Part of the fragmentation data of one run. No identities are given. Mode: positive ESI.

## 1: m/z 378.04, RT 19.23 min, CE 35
strong (>30%): 309.97

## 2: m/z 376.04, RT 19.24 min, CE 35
strong (>30%): 307.96

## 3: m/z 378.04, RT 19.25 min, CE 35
strong (>30%): 309.98

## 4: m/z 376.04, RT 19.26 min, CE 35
strong (>30%): 307.95

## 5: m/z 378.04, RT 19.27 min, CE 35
strong (>30%): 309.99

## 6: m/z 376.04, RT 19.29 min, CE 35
strong (>30%): 307.98

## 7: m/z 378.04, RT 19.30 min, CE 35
strong (>30%): 310.01

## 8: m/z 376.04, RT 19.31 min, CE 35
strong (>30%): 307.97

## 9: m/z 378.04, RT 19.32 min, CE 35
strong (>30%): 309.99

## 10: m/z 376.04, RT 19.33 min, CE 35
strong (>30%): 307.99

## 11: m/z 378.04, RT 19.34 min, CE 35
strong (>30%): 309.98

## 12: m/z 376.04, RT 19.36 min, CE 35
strong (>30%): 307.98

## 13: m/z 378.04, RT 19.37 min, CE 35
strong (>30%): 309.95

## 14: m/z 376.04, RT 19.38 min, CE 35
strong (>30%): 307.98

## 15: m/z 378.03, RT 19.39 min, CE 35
strong (>30%): 309.96

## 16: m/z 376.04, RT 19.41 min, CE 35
strong (>30%): 307.98

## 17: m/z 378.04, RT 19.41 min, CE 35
strong (>30%): 309.96

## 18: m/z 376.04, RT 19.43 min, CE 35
strong (>30%): 307.98

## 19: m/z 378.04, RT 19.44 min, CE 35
strong (>30%): 309.98

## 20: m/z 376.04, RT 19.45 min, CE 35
strong (>30%): 307.97

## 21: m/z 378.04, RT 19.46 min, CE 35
strong (>30%): 309.95

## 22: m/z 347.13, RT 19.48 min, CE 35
strong (>30%): 301.13
medium (5-30%): 185.14 203.12 285.17 329.21
weak (<5%): 167.18

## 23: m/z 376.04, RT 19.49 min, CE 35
strong (>30%): 307.96

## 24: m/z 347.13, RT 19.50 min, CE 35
strong (>30%): 301.15
medium (5-30%): 185.15 203.09 285.10 329.21
weak (<5%): 167.06

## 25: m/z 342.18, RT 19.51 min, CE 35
strong (>30%): 162.94 324.83
medium (5-30%): 117.05 323.95
weak (<5%): 180.07 274.05

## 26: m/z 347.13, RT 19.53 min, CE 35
strong (>30%): 301.17
medium (5-30%): 185.14 203.07 285.21
weak (<5%): 167.07 329.14

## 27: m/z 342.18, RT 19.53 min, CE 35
strong (>30%): 163.02 324.69
medium (5-30%): 117.14 323.71
weak (<5%): 180.17

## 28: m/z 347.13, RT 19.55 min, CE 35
strong (>30%): 301.15
medium (5-30%): 185.16 203.07 285.14 329.10
weak (<5%): 167.08

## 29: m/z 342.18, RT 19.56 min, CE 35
strong (>30%): 162.98 324.74
medium (5-30%): 117.08 323.49
weak (<5%): 180.15 274.03

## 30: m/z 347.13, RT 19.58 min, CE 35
strong (>30%): 301.18
medium (5-30%): 185.09 203.08 285.12 329.20
weak (<5%): 167.05

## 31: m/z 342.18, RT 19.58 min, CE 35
strong (>30%): 162.95 324.24 324.93
medium (5-30%): 117.15
weak (<5%): 180.17

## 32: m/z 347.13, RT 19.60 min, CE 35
strong (>30%): 301.14
medium (5-30%): 185.05 203.13 285.18
weak (<5%): 167.07 329.18

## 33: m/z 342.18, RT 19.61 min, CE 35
strong (>30%): 117.06 163.03 324.77
medium (5-30%): 323.91
weak (<5%): 180.18 274.03

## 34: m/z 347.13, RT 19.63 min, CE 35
strong (>30%): 301.13
medium (5-30%): 185.05 203.13 285.12 329.18
weak (<5%): 167.12

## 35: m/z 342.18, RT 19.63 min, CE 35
strong (>30%): 162.99 324.88
medium (5-30%): 117.15 323.60 324.20
weak (<5%): 180.14

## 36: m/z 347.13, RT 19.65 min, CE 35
strong (>30%): 301.17
medium (5-30%): 185.18 203.06 285.12
weak (<5%): 167.07 329.22

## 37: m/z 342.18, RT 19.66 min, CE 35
strong (>30%): 117.15 163.05 324.84
medium (5-30%): 162.44 324.11
weak (<5%): 180.19 273.97

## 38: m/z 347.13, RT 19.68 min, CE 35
strong (>30%): 301.17
medium (5-30%): 185.07 203.06 285.15 329.11
weak (<5%): 167.14

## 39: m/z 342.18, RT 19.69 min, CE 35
strong (>30%): 162.95 324.74
medium (5-30%): 117.07 323.78

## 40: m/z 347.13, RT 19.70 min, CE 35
strong (>30%): 301.13
medium (5-30%): 185.09 203.09 285.12
weak (<5%): 167.10 329.24

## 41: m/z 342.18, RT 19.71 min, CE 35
strong (>30%): 162.96 324.79
medium (5-30%): 117.11 324.05
weak (<5%): 274.07 323.25

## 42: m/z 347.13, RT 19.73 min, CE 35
strong (>30%): 301.14
medium (5-30%): 185.08 203.06 285.22
weak (<5%): 167.07 329.19

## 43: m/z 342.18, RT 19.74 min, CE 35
strong (>30%): 162.99 324.82
medium (5-30%): 117.08 323.87
weak (<5%): 274.01

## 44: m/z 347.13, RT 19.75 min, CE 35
strong (>30%): 301.17
medium (5-30%): 185.14 203.06 285.22
weak (<5%): 167.09 329.15

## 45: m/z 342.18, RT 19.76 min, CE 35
strong (>30%): 162.95 324.79
medium (5-30%): 117.15 274.14 323.77
weak (<5%): 180.15

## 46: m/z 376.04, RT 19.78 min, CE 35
strong (>30%): 307.95

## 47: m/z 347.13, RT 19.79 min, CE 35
strong (>30%): 301.15
medium (5-30%): 185.05 203.08 285.23 329.25
weak (<5%): 167.14

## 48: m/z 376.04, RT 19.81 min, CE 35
strong (>30%): 307.96

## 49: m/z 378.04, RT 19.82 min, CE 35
strong (>30%): 309.99

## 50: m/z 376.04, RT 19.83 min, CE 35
strong (>30%): 307.98

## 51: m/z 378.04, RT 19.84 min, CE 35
strong (>30%): 309.99

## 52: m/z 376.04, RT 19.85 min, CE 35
strong (>30%): 307.95

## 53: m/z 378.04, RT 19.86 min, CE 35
strong (>30%): 309.97

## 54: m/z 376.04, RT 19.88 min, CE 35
strong (>30%): 307.99

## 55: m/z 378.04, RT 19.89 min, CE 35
strong (>30%): 309.96

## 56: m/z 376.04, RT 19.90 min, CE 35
strong (>30%): 307.97

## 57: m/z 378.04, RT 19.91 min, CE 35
strong (>30%): 309.99

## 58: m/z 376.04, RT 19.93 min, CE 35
strong (>30%): 307.97

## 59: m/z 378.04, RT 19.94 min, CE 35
strong (>30%): 309.95

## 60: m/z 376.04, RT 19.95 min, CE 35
strong (>30%): 307.96

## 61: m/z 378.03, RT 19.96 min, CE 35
strong (>30%): 309.97

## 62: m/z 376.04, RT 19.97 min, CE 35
strong (>30%): 307.97

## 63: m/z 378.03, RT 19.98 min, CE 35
strong (>30%): 309.97

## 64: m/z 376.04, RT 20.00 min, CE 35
strong (>30%): 307.99

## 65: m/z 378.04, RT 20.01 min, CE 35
strong (>30%): 309.96

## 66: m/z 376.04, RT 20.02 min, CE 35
strong (>30%): 307.97

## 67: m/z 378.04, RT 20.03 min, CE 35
strong (>30%): 309.97

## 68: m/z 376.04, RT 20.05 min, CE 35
strong (>30%): 307.95

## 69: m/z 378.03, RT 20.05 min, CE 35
strong (>30%): 309.98

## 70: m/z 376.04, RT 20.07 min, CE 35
strong (>30%): 307.98

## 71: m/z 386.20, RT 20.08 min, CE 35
strong (>30%): 236.91 259.08 294.89
medium (5-30%): 145.05 162.95 276.91 368.71
weak (<5%): 206.71 217.00 241.13 258.40 332.66

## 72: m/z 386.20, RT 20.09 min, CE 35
strong (>30%): 237.03 259.10 294.88
medium (5-30%): 145.05 163.01 240.98 258.48 276.98 368.88
weak (<5%): 127.12 206.86 216.96 236.37 332.63 368.16

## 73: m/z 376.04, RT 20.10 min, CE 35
strong (>30%): 307.98

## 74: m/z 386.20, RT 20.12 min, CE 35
strong (>30%): 236.90 258.92 294.90
medium (5-30%): 144.99 163.04 240.90 277.04 368.73
weak (<5%): 206.76 216.92 368.02

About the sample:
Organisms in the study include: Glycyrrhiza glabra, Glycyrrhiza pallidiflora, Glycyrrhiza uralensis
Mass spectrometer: LTQ-FT (Thermo Fisher Scientific)
Run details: tissue: leaf; isolate: KDRI2022_SE34_GP0001; organism: Glycyrrhiza pallidiflora
Dataset: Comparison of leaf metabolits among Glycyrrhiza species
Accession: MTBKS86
